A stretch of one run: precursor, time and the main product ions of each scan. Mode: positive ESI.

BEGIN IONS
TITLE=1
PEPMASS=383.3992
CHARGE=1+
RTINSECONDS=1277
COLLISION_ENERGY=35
66.9576 63
128.9536 72
193.1334 100
239.1454 86
286.2451 63
298.0329 60
348.4045 62
356.9138 70
END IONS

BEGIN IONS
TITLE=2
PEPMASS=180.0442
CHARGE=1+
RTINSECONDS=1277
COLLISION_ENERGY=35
52.9858 2
56.9656 32
97.9918 16
106.9977 2
110.1435 3
116.0022 40
134.0126 100
139.0184 3
152.0231 25
156.9869 35
157.0284 11
174.9849 62
174.9980 12
175.0390 4
END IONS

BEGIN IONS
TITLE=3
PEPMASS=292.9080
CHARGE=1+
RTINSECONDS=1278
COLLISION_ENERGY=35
74.0149 3
83.0115 3
128.9536 100
226.9357 12
255.0044 3
277.1685 3
288.0580 14
292.9070 23
END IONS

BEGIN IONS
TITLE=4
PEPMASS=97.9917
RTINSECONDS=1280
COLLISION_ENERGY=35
56.9656 100
END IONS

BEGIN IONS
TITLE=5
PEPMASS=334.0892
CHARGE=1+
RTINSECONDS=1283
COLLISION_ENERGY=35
128.9538 16
222.9123 5
226.9350 5
270.0468 8
286.0424 10
288.0573 100
292.9049 8
304.0524 9
306.0678 77
310.9146 47
311.0421 7
311.0736 10
324.0776 5
329.0846 6
END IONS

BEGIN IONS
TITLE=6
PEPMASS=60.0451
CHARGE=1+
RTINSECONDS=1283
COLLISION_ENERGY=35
60.0451 100
60.0815 1
END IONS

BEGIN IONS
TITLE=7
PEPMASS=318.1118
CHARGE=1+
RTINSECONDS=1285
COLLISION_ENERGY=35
59.0435 13
125.8777 12
248.0437 42
254.0332 23
270.0635 16
272.0444 19
272.0797 12
288.0746 18
290.0904 81
292.9232 17
294.9367 44
295.0650 14
295.0967 59
313.1064 100
END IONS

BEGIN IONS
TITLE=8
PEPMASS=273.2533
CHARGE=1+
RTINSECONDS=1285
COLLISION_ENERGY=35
79.0789 11
83.0494 10
128.9536 31
137.0002 11
145.0829 10
184.9109 12
201.1613 10
215.8459 100
224.9449 15
226.9331 20
244.9443 24
END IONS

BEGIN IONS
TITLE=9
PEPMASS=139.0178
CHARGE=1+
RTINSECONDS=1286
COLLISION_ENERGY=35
54.9634 8
56.9656 100
62.0927 9
83.0518 8
97.9198 8
97.9917 15
116.0023 24
134.0125 26
END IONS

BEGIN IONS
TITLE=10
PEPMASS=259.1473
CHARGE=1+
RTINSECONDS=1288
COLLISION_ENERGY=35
60.0902 62
66.9097 61
72.8828 64
72.9060 69
160.9016 83
212.9888 100
END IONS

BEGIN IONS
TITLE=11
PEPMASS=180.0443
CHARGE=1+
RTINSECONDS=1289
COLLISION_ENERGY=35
56.9655 30
65.8850 2
66.9445 3
71.9845 3
75.9751 2
97.9917 13
116.0021 41
134.0125 100
152.0231 23
156.9868 39
157.0282 11
174.9849 65
175.0388 2
END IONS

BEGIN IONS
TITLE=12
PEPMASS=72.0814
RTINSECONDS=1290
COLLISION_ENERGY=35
55.0550 23
56.0502 1
57.0581 8
72.0815 100
END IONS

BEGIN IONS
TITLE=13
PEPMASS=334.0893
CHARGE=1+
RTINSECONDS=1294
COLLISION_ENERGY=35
104.9323 5
107.0756 4
107.0803 4
128.9538 25
226.9303 4
270.0479 7
286.0417 16
288.0574 100
292.9044 9
304.0518 6
306.0681 89
310.9155 50
311.0738 12
329.0847 9
END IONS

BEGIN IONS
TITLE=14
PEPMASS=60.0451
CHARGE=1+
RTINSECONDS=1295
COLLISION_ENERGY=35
60.0451 100
60.0815 1
END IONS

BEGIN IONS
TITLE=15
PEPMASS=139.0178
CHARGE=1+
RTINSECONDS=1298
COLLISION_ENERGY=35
56.9656 100
97.9919 17
105.0970 7
116.0023 17
132.1225 10
134.0128 21
END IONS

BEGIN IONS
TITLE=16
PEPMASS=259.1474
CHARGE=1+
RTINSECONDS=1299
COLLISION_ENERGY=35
211.8924 25
212.9886 25
217.1587 33
219.9828 100
226.0209 22
230.9324 36
230.9641 29
235.9509 48
254.9569 27
END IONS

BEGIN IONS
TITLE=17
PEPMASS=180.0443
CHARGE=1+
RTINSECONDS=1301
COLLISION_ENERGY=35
56.9656 33
97.9917 17
116.0022 42
134.0125 100
139.0182 3
139.9449 2
152.0231 26
156.9869 41
157.0285 15
174.9849 74
174.9979 14
175.0392 4
177.9222 2
END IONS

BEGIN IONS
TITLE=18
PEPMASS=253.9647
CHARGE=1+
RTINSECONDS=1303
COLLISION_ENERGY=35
128.9537 49
199.1194 14
212.9382 100
230.9506 90
248.9530 86
END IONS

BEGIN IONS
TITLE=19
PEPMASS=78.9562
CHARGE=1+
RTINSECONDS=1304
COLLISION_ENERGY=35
50.1088 34
50.6470 31
51.1860 37
55.0715 32
63.1325 35
63.9985 100
66.7625 40
72.7300 39
74.0545 41
78.9563 79
END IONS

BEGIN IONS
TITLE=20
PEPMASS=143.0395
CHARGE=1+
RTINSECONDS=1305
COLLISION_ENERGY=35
64.0870 2
72.0815 4
78.9977 3
95.0496 5
97.0081 17
100.1124 5
102.0133 4
114.1155 19
120.0238 100
138.0340 15
143.0397 5
END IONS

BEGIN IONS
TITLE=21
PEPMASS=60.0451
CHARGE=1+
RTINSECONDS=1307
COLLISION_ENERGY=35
60.0451 100
60.0815 1
END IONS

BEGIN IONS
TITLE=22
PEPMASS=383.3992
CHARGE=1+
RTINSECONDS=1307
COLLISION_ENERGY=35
89.1069 6
91.9505 6
103.0726 6
128.9535 7
193.1341 10
207.8204 6
214.1378 100
257.1304 6
297.0019 7
324.3220 7
349.6575 6
END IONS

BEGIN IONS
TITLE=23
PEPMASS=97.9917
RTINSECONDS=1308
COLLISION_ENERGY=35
56.9656 100
74.9760 2
END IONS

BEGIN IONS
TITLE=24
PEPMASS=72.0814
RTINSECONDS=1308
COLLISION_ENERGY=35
53.0393 1
55.0550 24
56.0502 1
57.0581 8
72.0814 100
END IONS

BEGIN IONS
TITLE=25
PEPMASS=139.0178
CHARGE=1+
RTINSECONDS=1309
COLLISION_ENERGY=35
55.0767 9
56.9656 100
95.8793 9
97.9917 17
102.9008 9
111.0915 9
116.0020 23
134.0125 20
END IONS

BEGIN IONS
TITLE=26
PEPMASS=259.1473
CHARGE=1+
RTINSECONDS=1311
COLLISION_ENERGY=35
63.0014 57
110.9927 61
144.9280 82
176.9423 63
201.7645 69
204.1814 88
212.9771 100
212.9881 76
230.9324 74
248.9444 82
254.9579 96
END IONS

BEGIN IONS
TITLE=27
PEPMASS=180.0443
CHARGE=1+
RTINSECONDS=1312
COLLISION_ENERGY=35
56.9656 31
57.8931 2
97.9918 15
116.0021 41
134.0125 100
135.0514 2
139.0181 4
152.0230 24
156.9869 34
157.0284 13
174.9848 48
174.9978 12
END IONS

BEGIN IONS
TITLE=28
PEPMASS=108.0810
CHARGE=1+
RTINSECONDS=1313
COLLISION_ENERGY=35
51.0647 2
56.0827 2
59.9636 2
82.9126 3
90.9135 3
94.0453 3
108.0811 100
END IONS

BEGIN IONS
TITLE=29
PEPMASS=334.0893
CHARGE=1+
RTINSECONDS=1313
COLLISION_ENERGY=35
128.9535 23
216.9843 7
226.9348 5
270.0472 5
286.0428 11
288.0573 100
292.9038 10
301.1232 4
304.0523 10
306.0678 72
310.9162 36
311.0413 5
311.0735 11
324.0792 5
END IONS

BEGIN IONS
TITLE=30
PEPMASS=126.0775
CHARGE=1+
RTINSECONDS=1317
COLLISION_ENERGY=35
85.0515 8
126.0777 100
END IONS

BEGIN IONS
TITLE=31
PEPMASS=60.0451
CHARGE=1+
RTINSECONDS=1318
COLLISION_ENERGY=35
60.0451 100
60.0815 1
END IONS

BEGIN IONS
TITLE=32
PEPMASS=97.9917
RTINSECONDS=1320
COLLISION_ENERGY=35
56.9656 100
END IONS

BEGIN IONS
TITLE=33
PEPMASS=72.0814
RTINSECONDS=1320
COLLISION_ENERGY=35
53.0394 1
55.0550 26
56.0503 1
57.0581 8
72.0815 100
END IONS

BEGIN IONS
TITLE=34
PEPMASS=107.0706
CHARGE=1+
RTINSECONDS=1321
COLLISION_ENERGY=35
64.0969 64
79.0549 84
91.0546 100
103.8635 64
END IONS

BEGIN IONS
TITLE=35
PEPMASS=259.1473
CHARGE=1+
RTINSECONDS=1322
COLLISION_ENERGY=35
75.8889 81
144.9274 94
188.8707 70
212.9885 100
217.1582 89
236.0050 98
END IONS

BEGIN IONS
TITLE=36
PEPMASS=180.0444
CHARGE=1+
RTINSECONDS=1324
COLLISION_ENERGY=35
56.9656 31
79.0630 2
97.9918 15
116.0022 43
134.0126 100
134.0965 3
138.0551 3
139.0180 3
145.9946 2
152.0231 25
156.9869 39
157.0287 8
174.9848 74
174.9977 11
END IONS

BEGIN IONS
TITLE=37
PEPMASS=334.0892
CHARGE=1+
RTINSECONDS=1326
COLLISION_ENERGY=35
63.9789 4
108.8754 4
128.9537 23
226.9352 7
231.2710 5
286.0424 10
288.0574 100
292.9048 17
304.0515 6
306.0682 81
308.8848 6
310.9154 52
311.0729 14
329.0833 5
END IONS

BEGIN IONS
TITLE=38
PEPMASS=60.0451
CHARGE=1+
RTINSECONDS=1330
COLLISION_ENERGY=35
60.0451 100
60.0815 1
END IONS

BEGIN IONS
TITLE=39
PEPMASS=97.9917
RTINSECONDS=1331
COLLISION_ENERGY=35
56.9655 100
END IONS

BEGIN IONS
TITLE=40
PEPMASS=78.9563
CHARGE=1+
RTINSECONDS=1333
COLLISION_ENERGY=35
50.7565 51
51.6387 44
62.2279 56
63.9985 100
69.6732 55
72.5553 58
75.3479 48
75.6906 57
78.9563 73
END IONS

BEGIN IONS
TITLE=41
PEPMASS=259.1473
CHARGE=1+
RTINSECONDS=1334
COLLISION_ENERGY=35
57.0264 45
67.0940 49
75.1093 42
76.0325 48
79.9137 52
115.9199 48
144.9271 62
212.9760 55
212.9887 100
230.9331 82
235.9510 50
236.0051 51
END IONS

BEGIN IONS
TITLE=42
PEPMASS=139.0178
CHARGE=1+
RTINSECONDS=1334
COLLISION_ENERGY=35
56.9655 100
97.9916 14
116.0023 23
131.0853 8
134.0126 26
END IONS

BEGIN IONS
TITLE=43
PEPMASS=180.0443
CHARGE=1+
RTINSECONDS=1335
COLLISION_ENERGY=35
56.9655 29
97.9918 17
102.9502 3
107.9290 2
116.0021 38
134.0125 100
152.0231 30
156.9869 40
157.0284 10
169.8135 3
174.9848 67
174.9978 12
END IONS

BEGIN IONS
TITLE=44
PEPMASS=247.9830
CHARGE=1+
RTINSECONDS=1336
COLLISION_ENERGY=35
128.9536 66
136.9499 12
141.0005 13
145.9771 9
154.9981 89
162.9294 19
173.0089 31
178.0142 100
180.9393 13
206.9336 49
224.9438 61
226.9139 10
241.9146 10
242.9561 10
END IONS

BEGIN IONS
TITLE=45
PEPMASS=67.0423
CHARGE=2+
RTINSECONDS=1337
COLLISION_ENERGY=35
53.9418 78
55.8950 86
62.1996 75
62.9268 81
67.0423 100
69.6942 83
70.4292 94
72.5980 85
72.6246 89
79.1333 87
86.7467 93
88.2153 88
114.8121 85
116.6453 80
END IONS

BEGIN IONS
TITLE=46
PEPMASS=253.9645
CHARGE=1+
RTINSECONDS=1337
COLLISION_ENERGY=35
57.0707 12
95.1251 9
127.0187 11
128.9537 61
212.9384 100
220.7787 10
226.9199 15
230.9503 93
242.1174 11
248.9401 17
248.9526 80
END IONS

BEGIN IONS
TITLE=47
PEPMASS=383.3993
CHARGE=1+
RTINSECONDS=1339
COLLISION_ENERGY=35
105.1067 78
128.9536 96
139.0824 98
228.9775 97
251.1490 92
381.4575 100
END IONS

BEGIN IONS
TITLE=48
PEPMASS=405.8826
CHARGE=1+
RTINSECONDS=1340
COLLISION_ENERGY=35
105.0757 40
105.9156 37
190.0028 37
214.0051 36
228.0912 42
252.8001 36
268.9090 100
294.8878 78
320.8665 49
378.0645 46
382.8685 45
END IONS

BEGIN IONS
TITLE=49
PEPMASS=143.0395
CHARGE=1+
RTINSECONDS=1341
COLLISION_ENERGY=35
50.9695 2
95.0496 6
97.0080 17
100.1127 4
114.1154 14
120.0238 100
126.9119 2
138.0340 11
143.0396 7
END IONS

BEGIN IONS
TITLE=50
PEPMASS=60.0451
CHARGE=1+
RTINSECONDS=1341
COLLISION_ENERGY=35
60.0451 100
60.0815 1
END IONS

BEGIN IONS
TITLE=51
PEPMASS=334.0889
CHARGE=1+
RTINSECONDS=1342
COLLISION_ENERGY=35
50.9924 5
64.0290 4
82.0496 4
128.9537 30
252.1311 5
284.9250 6
286.0424 12
288.0577 100
292.9043 15
304.0519 8
306.0681 78
310.9154 58
311.0732 11
329.0850 6
END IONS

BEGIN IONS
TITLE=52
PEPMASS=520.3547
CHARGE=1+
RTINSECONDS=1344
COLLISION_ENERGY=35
55.0311 18
59.0682 16
122.8526 18
218.0434 100
251.0463 43
307.1077 28
363.1725 51
423.2172 20
END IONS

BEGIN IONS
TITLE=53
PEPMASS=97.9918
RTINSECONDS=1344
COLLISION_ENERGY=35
56.9656 100
END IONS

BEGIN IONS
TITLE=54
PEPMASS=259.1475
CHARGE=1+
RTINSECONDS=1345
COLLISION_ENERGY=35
129.0624 60
144.9274 80
212.9768 66
217.1589 76
230.9631 74
235.9923 97
248.9435 100
253.9788 64
254.9574 70
END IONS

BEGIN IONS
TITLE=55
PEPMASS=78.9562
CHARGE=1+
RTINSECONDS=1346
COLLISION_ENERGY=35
54.0971 51
61.0114 53
61.6843 45
61.9158 53
63.9985 92
78.9563 100
END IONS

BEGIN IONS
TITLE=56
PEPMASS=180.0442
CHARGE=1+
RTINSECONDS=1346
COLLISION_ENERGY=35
56.9656 30
78.9391 2
97.9918 13
116.0022 41
134.0126 100
138.0552 3
139.0188 3
152.0230 27
156.9869 39
157.0291 4
174.9848 69
174.9978 12
END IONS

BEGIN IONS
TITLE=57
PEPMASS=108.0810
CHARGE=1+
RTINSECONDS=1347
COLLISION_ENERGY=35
63.9130 2
89.0054 2
108.0811 100
END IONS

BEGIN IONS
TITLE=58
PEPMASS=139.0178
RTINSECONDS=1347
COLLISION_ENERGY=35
56.9656 100
58.9931 7
97.9918 14
106.0211 7
116.0020 19
134.0126 23
END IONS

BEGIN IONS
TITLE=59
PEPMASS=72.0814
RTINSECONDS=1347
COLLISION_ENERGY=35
53.0394 1
55.0550 26
56.0502 1
57.0581 10
72.0815 100
END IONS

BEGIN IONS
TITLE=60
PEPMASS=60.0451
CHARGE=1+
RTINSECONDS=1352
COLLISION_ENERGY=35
60.0451 100
60.0815 1
END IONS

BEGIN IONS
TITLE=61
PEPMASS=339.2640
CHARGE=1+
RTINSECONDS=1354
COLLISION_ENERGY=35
57.0706 10
69.0707 10
161.0965 54
203.1073 11
220.1334 29
220.8783 13
220.8905 12
234.1851 44
272.8645 18
276.1959 100
294.9120 50
312.8565 15
312.9103 22
322.3181 11
END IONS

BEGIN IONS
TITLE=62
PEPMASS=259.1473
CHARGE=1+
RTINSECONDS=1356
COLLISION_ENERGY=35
93.0875 58
144.9278 76
159.0808 59
212.9773 72
212.9883 100
217.1588 97
230.9325 74
230.9437 69
237.9764 56
241.1595 68
245.0479 57
248.9434 63
254.9575 80
256.8330 53
END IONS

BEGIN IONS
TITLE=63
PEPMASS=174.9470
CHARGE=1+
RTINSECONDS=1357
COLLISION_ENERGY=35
64.0000 4
133.9667 4
151.9777 6
174.9472 100
END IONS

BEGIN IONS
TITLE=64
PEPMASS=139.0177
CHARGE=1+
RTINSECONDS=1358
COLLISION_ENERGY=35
56.9656 100
64.0249 10
65.0180 9
79.9608 11
97.9918 23
116.0022 26
121.9429 11
134.0126 24
END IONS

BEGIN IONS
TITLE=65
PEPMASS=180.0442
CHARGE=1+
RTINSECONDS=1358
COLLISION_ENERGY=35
56.9655 24
86.9510 2
97.9918 12
116.0021 41
134.0125 100
152.0230 25
156.9868 50
157.0289 10
174.9848 78
174.9980 13
175.0388 4
END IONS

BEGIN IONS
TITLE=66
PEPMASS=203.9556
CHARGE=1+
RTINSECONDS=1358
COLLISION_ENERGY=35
62.9825 6
129.9569 17
136.9499 65
136.9877 6
144.9277 7
154.9981 100
160.0033 5
162.9291 50
173.0087 28
177.8668 5
178.0141 62
180.9397 37
196.0250 5
203.9558 11
END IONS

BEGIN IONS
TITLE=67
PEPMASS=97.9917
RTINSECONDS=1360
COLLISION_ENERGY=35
56.9656 100
END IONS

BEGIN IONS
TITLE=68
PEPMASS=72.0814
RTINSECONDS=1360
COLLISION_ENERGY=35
53.0394 1
55.0550 24
56.0503 1
57.0581 8
72.0815 100
END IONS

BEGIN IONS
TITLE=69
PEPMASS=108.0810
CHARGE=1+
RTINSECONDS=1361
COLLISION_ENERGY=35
54.9771 3
64.0578 3
73.0024 3
86.8865 3
103.1410 3
108.0812 100
END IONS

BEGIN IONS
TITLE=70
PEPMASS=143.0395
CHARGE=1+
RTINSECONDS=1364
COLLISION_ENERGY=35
72.0816 3
95.0495 4
97.0081 21
100.1125 5
102.0134 2
105.0451 2
114.1155 15
120.0238 100
138.0341 13
143.0395 7
END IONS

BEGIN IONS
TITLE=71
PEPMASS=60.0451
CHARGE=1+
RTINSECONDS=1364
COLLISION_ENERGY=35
60.0451 100
60.0815 1
END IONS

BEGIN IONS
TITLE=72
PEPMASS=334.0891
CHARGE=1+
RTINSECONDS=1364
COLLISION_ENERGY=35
128.9538 22
216.9847 5
222.9103 5
226.9312 5
270.0479 7
284.9248 5
286.0421 11
288.0574 100
292.9046 11
304.0517 8
306.0682 90
310.9145 50
311.0730 10
329.0838 8
END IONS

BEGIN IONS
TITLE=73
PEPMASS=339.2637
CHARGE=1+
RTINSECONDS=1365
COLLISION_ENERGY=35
161.0962 43
220.1333 28
220.8824 18
228.9150 14
234.1848 40
259.1693 14
268.9076 15
272.8640 19
276.1958 100
294.9114 96
304.9164 19
312.8558 27
312.8807 16
312.9099 71
END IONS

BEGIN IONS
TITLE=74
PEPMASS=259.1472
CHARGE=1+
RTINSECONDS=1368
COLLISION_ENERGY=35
61.9617 31
144.9272 47
145.8116 42
212.9885 75
230.9330 100
230.9633 50
250.9480 37
END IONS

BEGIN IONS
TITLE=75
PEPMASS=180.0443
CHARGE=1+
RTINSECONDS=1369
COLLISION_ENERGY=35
56.9656 29
97.9919 11
116.0022 43
134.0126 100
152.0230 23
156.9869 65
157.0287 8
174.9848 81
174.9976 17
175.0388 3
END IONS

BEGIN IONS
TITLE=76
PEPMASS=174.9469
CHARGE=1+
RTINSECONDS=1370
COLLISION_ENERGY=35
101.8559 3
106.1367 3
151.9769 5
174.9472 100
END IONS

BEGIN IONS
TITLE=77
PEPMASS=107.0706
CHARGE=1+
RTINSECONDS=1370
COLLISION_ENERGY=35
64.0182 54
70.0426 52
91.0546 100
101.8922 52
END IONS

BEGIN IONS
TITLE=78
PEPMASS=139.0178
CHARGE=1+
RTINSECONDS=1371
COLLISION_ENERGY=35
56.9655 100
61.9399 9
97.9917 28
101.9768 9
116.0020 29
133.9740 11
134.0123 35
END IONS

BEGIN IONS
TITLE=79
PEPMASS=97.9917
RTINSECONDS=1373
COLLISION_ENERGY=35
56.9656 100
END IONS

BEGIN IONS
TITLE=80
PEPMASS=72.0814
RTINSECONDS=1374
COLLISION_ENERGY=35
53.0394 1
55.0550 26
56.0502 1
57.0581 9
72.0815 100
END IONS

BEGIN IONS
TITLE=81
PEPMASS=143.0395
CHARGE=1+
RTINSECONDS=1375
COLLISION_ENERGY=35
78.9977 2
95.0497 4
97.0082 18
100.1125 4
102.0135 2
114.1155 11
120.0239 100
138.0343 14
143.0396 5
END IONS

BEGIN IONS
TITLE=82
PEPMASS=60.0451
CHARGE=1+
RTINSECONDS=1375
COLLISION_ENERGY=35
60.0451 100
60.0815 1
END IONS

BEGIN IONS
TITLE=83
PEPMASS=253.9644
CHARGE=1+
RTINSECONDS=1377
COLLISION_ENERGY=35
70.0177 6
73.9920 6
78.9319 6
128.9537 31
212.9385 100
220.2090 22
230.9506 70
248.9534 64
253.9654 13
END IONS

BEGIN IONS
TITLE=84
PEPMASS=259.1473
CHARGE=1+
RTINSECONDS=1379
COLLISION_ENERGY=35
54.0290 62
179.1867 44
205.8653 42
212.9526 75
212.9765 60
212.9882 95
214.9384 55
230.9325 100
230.9634 88
235.9706 66
236.0040 68
248.9432 44
250.9474 69
254.9570 93
END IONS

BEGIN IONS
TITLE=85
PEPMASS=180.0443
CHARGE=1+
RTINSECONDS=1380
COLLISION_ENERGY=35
56.9656 20
97.9918 16
116.0021 36
134.0125 100
138.0561 2
139.0180 4
152.0231 24
153.0091 2
156.9869 59
157.0284 8
174.9848 57
174.9979 17
END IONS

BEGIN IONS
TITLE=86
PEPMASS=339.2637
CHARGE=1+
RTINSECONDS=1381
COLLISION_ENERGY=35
161.0960 10
220.1325 16
220.2070 24
234.1850 11
268.9076 15
272.8639 15
276.1954 30
286.9063 14
294.9115 100
304.9167 10
312.8871 10
312.9087 69
313.9131 13
315.9236 11
END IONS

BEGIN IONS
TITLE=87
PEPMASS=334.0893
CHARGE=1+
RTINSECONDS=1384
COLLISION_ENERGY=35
128.9535 13
203.7855 6
216.9842 5
222.9116 4
246.0103 7
284.9229 9
286.0421 13
288.0573 100
292.9040 13
304.0514 9
306.0679 75
310.9145 60
311.0725 10
329.0833 5
END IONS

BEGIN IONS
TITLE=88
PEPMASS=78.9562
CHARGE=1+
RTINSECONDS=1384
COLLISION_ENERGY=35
52.8221 26
60.3465 25
61.9758 32
63.9985 100
66.7333 29
69.5110 28
72.4541 41
72.4999 27
72.5300 41
72.5334 31
72.6226 29
73.1492 25
77.0255 26
78.9564 57
END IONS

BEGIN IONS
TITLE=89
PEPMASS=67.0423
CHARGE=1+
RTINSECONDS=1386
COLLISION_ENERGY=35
51.3212 94
54.9304 98
57.9744 100
60.9847 89
END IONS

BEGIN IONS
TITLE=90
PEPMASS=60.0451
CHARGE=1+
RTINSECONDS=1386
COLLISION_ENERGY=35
60.0451 100
60.0815 1
END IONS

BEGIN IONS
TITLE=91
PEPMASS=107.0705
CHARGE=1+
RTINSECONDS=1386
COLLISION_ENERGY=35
55.3347 66
61.4253 66
61.4401 67
63.2996 59
63.4808 75
66.5671 100
67.1422 64
69.3709 83
72.3453 70
82.8546 64
88.2137 70
90.4988 65
91.0548 74
102.9075 65
END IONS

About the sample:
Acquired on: Q Exactive
This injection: run type: blank; method: HILIC positive mode DDA
Study: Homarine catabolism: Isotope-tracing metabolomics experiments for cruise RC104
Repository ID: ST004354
